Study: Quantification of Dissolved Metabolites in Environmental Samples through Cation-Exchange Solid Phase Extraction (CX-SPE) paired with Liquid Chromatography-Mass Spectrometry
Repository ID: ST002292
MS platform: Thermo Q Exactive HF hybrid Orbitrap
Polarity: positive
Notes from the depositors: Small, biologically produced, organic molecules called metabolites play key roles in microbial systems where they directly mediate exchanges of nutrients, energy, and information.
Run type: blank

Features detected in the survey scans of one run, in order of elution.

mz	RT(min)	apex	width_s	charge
395.218	0.41	1.6e4	10	-
91.051	0.43	5.0e4	74	-
288.290	0.43	4.8e4	83	-
136.076	0.43	3.2e4	76	-
126.078	0.43	3.0e4	14	-
167.045	0.43	1.8e4	5	-
119.090	0.43	1.6e4	6	-
158.097	0.45	3.3e4	75	-
111.081	0.45	2.7e4	12	-
366.211	0.45	2.4e4	39	-
277.155	0.45	2.0e4	25	-
294.952	0.47	3.5e4	75	-
407.050	0.47	3.3e4	68	-
227.139	0.47	3.1e4	77	-
112.095	0.47	2.4e4	9	-
163.123	0.47	2.3e4	28	-
405.054	0.48	6.2e4	80	-
101.060	0.48	3.6e4	71	-
392.192	0.48	2.5e4	22	-
164.118	0.48	2.3e4	11	-
135.102	0.48	2.2e4	31	-
273.254	0.48	1.9e4	10	-
94.053	0.50	2.2e4	26	-
297.192	0.50	2.2e4	45	-
388.211	0.50	2.1e4	10	-
150.092	0.51	2.7e4	65	-
150.128	0.51	2.2e4	49	-
225.123	0.51	1.8e4	22	-
155.082	0.51	1.7e4	14	-
282.030	0.53	6.2e4	79	-
492.324	0.53	5.7e4	86	-
302.244	0.53	5.3e4	68	-
218.211	0.53	2.0e4	8	-
148.087	0.55	4.9e4	83	-
141.114	0.56	2.8e4	48	-
179.064	0.56	2.3e4	56	-
223.977	0.58	4.4e4	81	-
82.946	0.58	2.1e4	5	-
352.260	0.58	1.8e4	11	-
432.388	0.58	1.8e4	15	-
100.051	0.58	1.8e4	5	-
144.081	0.59	3.2e4	60	-
82.053	0.59	1.8e4	14	-
505.222	0.61	3.5e4	59	-
134.097	0.61	3.4e4	36	-
120.056	0.61	3.3e4	15	-
126.077	0.61	3.0e4	19	-
216.096	0.61	2.2e4	8	-
111.081	0.61	2.1e4	4	-
484.058	0.61	1.9e4	27	-
96.045	0.63	5.6e4	89	-
112.062	0.63	4.4e4	17	-
148.112	0.63	3.3e4	73	-
120.081	0.63	3.0e4	75	-
164.107	0.63	2.6e4	28	-
198.186	0.63	2.6e4	17	-
226.054	0.63	2.1e4	16	-
151.033	0.63	2.0e4	8	-
397.398	0.63	1.8e4	6	-
234.185	0.63	1.8e4	18	-
149.060	0.64	1.7e4	7	-
215.103	0.66	2.6e4	53	-
136.112	0.66	2.2e4	24	-
410.184	0.66	2.1e4	25	-
155.118	0.66	2.0e4	14	-
88.113	0.68	1.2e5	192	-
506.040	0.68	2.6e4	16	-
220.170	0.68	2.5e4	20	-
226.211	0.68	2.3e4	12	-
318.301	0.68	2.2e4	18	-
121.029	0.68	2.2e4	49	-
106.066	0.68	2.2e4	17	-
170.118	0.68	2.0e4	16	-
663.454	0.68	2.0e4	18	-
467.147	0.69	4.6e4	63	-
211.296	0.69	3.2e4	21	-
411.261	0.69	3.2e4	73	-
179.036	0.69	3.0e4	67	-
301.203	0.69	2.6e4	37	-
302.139	0.69	2.4e4	18	-
244.264	0.69	2.4e4	66	-
329.171	0.69	2.1e4	10	-
108.056	0.69	1.7e4	16	-
227.212	0.71	9.2e4	91	-
353.936	0.71	7.9e4	82	-
370.963	0.71	5.9e4	66	-
314.018	0.71	2.7e4	66	-
134.072	0.71	2.6e4	52	-
158.118	0.71	2.5e4	33	-
371.327	0.71	2.2e4	12	-
227.821	0.71	2.2e4	6	-
152.071	0.71	2.0e4	16	-
154.086	0.71	2.0e4	6	-
259.148	0.71	1.7e4	7	-
120.066	0.71	1.7e4	9	-
79.042	0.72	3.3e4	76	-
126.086	0.72	3.2e4	71	-
143.154	0.72	2.0e4	6	-
127.050	0.72	1.7e4	8	-
151.012	0.72	1.7e4	9	-
286.213	0.72	1.5e4	8	-
420.121	0.74	5.8e4	75	-
133.064	0.74	4.9e4	77	-
329.280	0.74	3.7e4	80	-
299.160	0.74	2.6e4	24	-
252.025	0.74	2.5e4	49	-
275.104	0.74	1.8e4	8	-
212.165	0.74	1.7e4	8	-
424.187	0.76	7.5e4	77	-
149.117	0.76	4.8e4	54	-
107.086	0.76	1.9e4	6	-
225.207	0.77	1.2e5	88	-
445.384	0.77	5.7e4	79	-
319.055	0.77	2.3e4	68	-
145.097	0.77	2.1e4	40	-
398.994	0.77	2.0e4	6	-
100.040	0.77	2.0e4	10	-
198.113	0.77	1.7e4	12	-
170.129	0.77	1.6e4	9	-
105.045	0.79	1.3e5	21	-
189.114	0.79	3.8e4	80	-
155.087	0.79	2.4e4	37	-
179.126	0.79	2.3e4	29	-
158.081	0.79	2.3e4	19	-
382.201	0.79	1.9e4	8	-
151.033	0.81	2.4e4	39	-
461.274	0.81	2.1e4	19	-
216.124	0.81	1.6e4	6	-
137.082	0.82	2.1e4	13	-
244.154	0.82	2.0e4	6	-
165.139	0.82	1.6e4	21	-
172.153	0.84	2.8e4	56	-
82.946	0.84	1.7e4	9	-
96.058	0.85	2.6e4	76	-
397.974	0.87	5.7e4	78	-
425.179	0.87	3.9e4	67	-
226.211	0.87	2.0e4	36	-
227.812	0.87	2.0e4	4	-
124.112	0.87	1.9e4	11	-
446.168	0.89	9.0e4	61	-
416.021	0.89	2.0e4	13	-
121.076	0.89	1.9e4	19	-
202.108	0.89	1.7e4	10	-
371.092	0.90	2.9e4	71	-
399.972	0.90	2.8e4	51	-
313.144	0.90	2.4e4	35	-
154.087	0.90	2.2e4	19	-
256.059	0.92	7.2e4	75	-
290.269	0.92	6.2e4	87	-
403.234	0.92	2.4e4	43	-
245.113	0.92	2.3e4	45	-
198.149	0.92	2.3e4	20	-
108.056	0.92	2.0e4	10	-
493.327	0.92	1.9e4	12	-
164.119	0.92	1.8e4	7	-
258.169	0.92	1.8e4	10	-
384.978	0.92	1.5e4	6	-
229.118	0.93	4.4e4	81	-
82.053	0.93	2.2e4	35	-
277.155	0.93	2.1e4	8	-
143.154	0.93	2.0e4	10	-
111.081	0.93	2.0e4	9	-
126.078	0.95	2.9e4	10	-
288.145	0.95	2.6e4	53	-
540.535	0.95	2.6e4	72	-
392.192	0.95	2.4e4	34	-
242.285	0.95	1.9e4	16	-
95.050	0.96	1.8e4	7	-
318.301	0.96	1.7e4	10	-
80.949	0.98	4.3e4	77	-
275.278	0.98	3.6e4	77	-
207.124	0.98	2.5e4	65	-
210.185	0.98	2.0e4	14	-
398.994	0.98	1.8e4	10	-
286.213	0.98	1.6e4	8	-
111.067	1.00	8.8e4	91	-
384.222	1.00	7.2e4	90	-
447.160	1.00	5.6e4	57	-
193.095	1.00	3.5e4	76	-
166.086	1.00	2.7e4	34	-
315.301	1.00	2.4e4	77	-
484.058	1.00	2.4e4	25	-
255.207	1.00	2.4e4	28	-
382.201	1.01	2.5e4	8	-
113.060	1.01	2.2e4	46	-
247.166	1.01	2.2e4	36	-
286.202	1.01	2.1e4	20	-
406.057	1.01	1.9e4	16	-
152.071	1.01	1.8e4	10	-
105.045	1.03	1.3e5	16	-
656.254	1.03	5.8e4	60	-
198.186	1.03	2.5e4	39	-
328.202	1.03	2.3e4	22	-
229.199	1.03	2.3e4	67	-
94.053	1.03	2.0e4	10	-
182.129	1.03	1.9e4	6	-
131.082	1.03	1.8e4	9	-
364.212	1.03	1.5e4	21	-
141.066	1.04	2.2e4	19	-
281.150	1.04	2.2e4	54	-
91.042	1.04	2.1e4	17	-
161.096	1.04	2.1e4	59	-
388.254	1.04	2.0e4	29	-
234.186	1.04	2.0e4	11	-
89.060	1.04	1.6e4	11	-
173.071	1.04	1.6e4	5	-
213.094	1.06	1.3e5	13	-
165.102	1.06	4.8e4	84	-
134.118	1.06	1.8e4	19	-
370.187	1.06	1.8e4	25	-
151.087	1.08	4.2e4	84	-
220.133	1.08	2.4e4	46	-
258.243	1.08	1.6e4	8	-
230.248	1.09	5.3e4	84	-
302.306	1.09	3.7e4	78	-
372.961	1.09	2.5e4	38	-
371.327	1.09	2.1e4	8	-
388.197	1.09	1.6e4	14	-
312.276	1.11	4.8e4	75	-
162.103	1.11	3.7e4	74	-
208.170	1.11	2.7e4	69	-
170.118	1.11	2.2e4	21	-
149.060	1.11	1.8e4	5	-
249.124	1.12	3.4e4	80	-
212.899	1.12	3.1e4	53	-
236.082	1.12	3.0e4	74	-
113.084	1.12	2.1e4	6	-
410.375	1.12	2.0e4	9	-
250.942	1.12	2.0e4	15	-
302.138	1.12	1.9e4	19	-
294.033	1.14	3.7e4	72	-
412.390	1.14	3.6e4	79	-
329.171	1.14	2.2e4	20	-
244.118	1.14	2.2e4	34	-
218.211	1.14	2.0e4	27	-
209.129	1.14	2.0e4	14	-
179.126	1.14	1.9e4	15	-
186.222	1.15	3.4e4	80	-
213.160	1.15	2.0e4	12	-
318.301	1.15	1.8e4	14	-
313.996	1.17	3.8e4	73	-
145.076	1.17	3.8e4	68	-
416.021	1.17	2.6e4	17	-
220.169	1.17	2.2e4	34	-
151.012	1.17	1.6e4	17	-
458.025	1.19	4.0e4	65	-
314.180	1.19	2.2e4	12	-
106.066	1.19	1.9e4	13	-
416.215	1.19	1.8e4	6	-
60.082	1.19	1.8e4	8	-
182.129	1.19	1.7e4	8	-
150.128	1.19	1.7e4	6	-
115.051	1.19	1.7e4	19	-
113.091	1.20	7.5e4	85	-
252.049	1.20	3.0e4	71	-
445.667	1.20	2.9e4	36	-
550.709	1.20	2.7e4	34	-
240.142	1.20	2.6e4	7	-
145.986	1.20	2.2e4	70	-
163.087	1.20	2.0e4	13	-
121.076	1.20	1.8e4	14	-
140.071	1.20	1.8e4	5	-
398.994	1.20	1.7e4	9	-
126.077	1.22	3.2e4	7	-
340.123	1.22	2.6e4	18	-
372.962	1.22	2.5e4	11	-
251.055	1.22	2.4e4	72	-
109.102	1.22	2.3e4	10	-
112.062	1.22	2.1e4	13	-
156.102	1.22	2.0e4	27	-
158.081	1.22	1.8e4	7	-
181.034	1.22	1.8e4	12	-
422.203	1.22	1.8e4	10	-
82.049	1.22	1.5e4	13	-
355.935	1.23	3.8e4	67	-
449.338	1.23	3.5e4	78	-
67.030	1.23	2.1e4	14	-
137.082	1.23	1.7e4	11	-
126.970	1.23	1.7e4	7	-
292.036	1.25	9.2e4	74	-
413.988	1.25	8.2e4	72	-
503.124	1.25	6.9e4	61	-
461.139	1.25	4.0e4	60	-
286.249	1.25	3.6e4	81	-
613.246	1.25	3.3e4	79	-
297.192	1.25	1.6e4	7	-
162.009	1.27	1.2e5	84	-
431.014	1.27	7.3e4	69	-
339.621	1.27	7.2e4	61	-
308.197	1.27	2.3e4	52	-
258.169	1.27	2.3e4	16	-
217.107	1.27	2.0e4	9	-
164.107	1.27	1.9e4	15	-
370.234	1.27	1.6e4	8	-
165.139	1.27	1.6e4	8	-
505.121	1.28	3.1e4	64	-
175.098	1.28	2.3e4	70	-
456.027	1.30	7.6e4	71	-
139.050	1.30	4.2e4	83	-
292.015	1.30	4.0e4	78	-
94.053	1.30	2.7e4	12	-
177.114	1.30	2.0e4	9	-
258.243	1.30	1.8e4	7	-
154.086	1.30	1.8e4	7	-
167.045	1.31	2.1e4	20	-
106.087	1.33	6.8e4	92	-
578.275	1.33	4.2e4	82	-
474.143	1.33	3.8e4	11	-
294.134	1.33	2.2e4	44	-
167.155	1.33	2.0e4	9	-
164.007	1.34	6.4e4	82	-
239.149	1.34	2.5e4	68	-
468.185	1.36	1.3e5	9	1
453.148	1.36	1.3e5	9	1
708.513	1.36	1.1e5	9	1
421.147	1.36	4.6e4	9	-
464.374	1.36	2.8e4	6	-
410.183	1.36	2.0e4	14	-
227.184	1.36	1.9e4	17	-
680.481	1.38	9.8e4	8	1
663.454	1.38	8.0e4	8	1
554.177	1.38	4.1e4	6	-
477.369	1.38	3.8e4	5	-
433.147	1.38	3.7e4	5	-
628.195	1.38	3.1e4	4	-
610.185	1.38	3.0e4	6	-
409.111	1.39	7.0e4	9	-
419.316	1.39	5.2e4	8	-
536.166	1.39	4.2e4	9	-
267.172	1.41	3.9e4	5	-
532.440	1.41	3.9e4	79	-
131.163	1.41	2.9e4	76	-
405.116	1.42	9.1e4	8	-
412.122	1.42	6.4e4	8	-
370.148	1.42	4.8e4	8	-
482.164	1.42	3.5e4	8	-
393.116	1.44	1.2e5	8	-
446.110	1.44	5.6e4	8	-
445.108	1.44	4.8e4	7	-
332.132	1.44	3.9e4	6	-
393.286	1.44	3.6e4	5	-
365.259	1.45	8.6e4	6	-
356.222	1.45	5.9e4	9	-
351.243	1.45	3.1e4	4	-
308.128	1.47	1.5e5	9	-
295.133	1.47	1.1e5	9	-
342.116	1.47	1.1e5	9	-
326.085	1.47	9.0e4	9	-
311.186	1.47	7.0e4	6	-
474.269	1.47	6.8e4	19	-
316.064	1.49	7.2e4	5	-
388.212	1.49	5.9e4	11	-
356.243	1.49	5.2e4	5	-
350.083	1.49	5.1e4	6	-
283.165	1.49	5.0e4	5	-
387.228	1.49	4.9e4	5	-
338.142	1.49	4.9e4	6	-
389.206	1.49	4.9e4	8	-
374.233	1.49	4.7e4	6	-
227.102	1.50	1.3e5	7	-
422.142	1.50	9.5e4	8	-
341.218	1.50	8.7e4	8	-
316.101	1.50	7.5e4	5	-
344.222	1.50	6.0e4	8	-
401.207	1.50	4.9e4	8	-
401.248	1.50	4.3e4	82	-
354.170	1.50	4.3e4	7	-
360.217	1.52	7.5e4	14	-
306.117	1.52	7.4e4	8	-
377.207	1.52	6.3e4	10	-
327.123	1.52	5.9e4	8	-
338.186	1.52	5.5e4	4	-
342.171	1.53	1.5e5	11	-
310.144	1.53	9.9e4	8	-
361.212	1.53	9.2e4	12	-
331.154	1.53	7.7e4	15	-
375.191	1.53	7.0e4	8	-
333.170	1.53	6.9e4	11	-
378.228	1.53	6.5e4	11	-
342.080	1.53	6.5e4	8	-
342.207	1.53	6.3e4	8	-
326.139	1.53	6.3e4	8	-
331.100	1.53	6.3e4	8	-
247.165	1.53	6.3e4	7	-
370.202	1.53	5.9e4	9	-
289.180	1.55	1.3e5	11	-
279.102	1.55	1.2e5	7	-
280.064	1.55	1.1e5	7	-
305.139	1.55	1.0e5	12	-
360.181	1.55	1.0e5	27	-
317.175	1.55	8.8e4	14	-
374.196	1.55	7.6e4	16	-
363.191	1.55	6.6e4	11	-
334.111	1.55	6.4e4	6	-
391.223	1.55	6.1e4	11	-
309.113	1.55	6.1e4	7	-
355.166	1.55	6.1e4	6	-
359.197	1.55	5.9e4	8	-
386.196	1.55	5.4e4	11	-
340.191	1.55	5.3e4	8	-
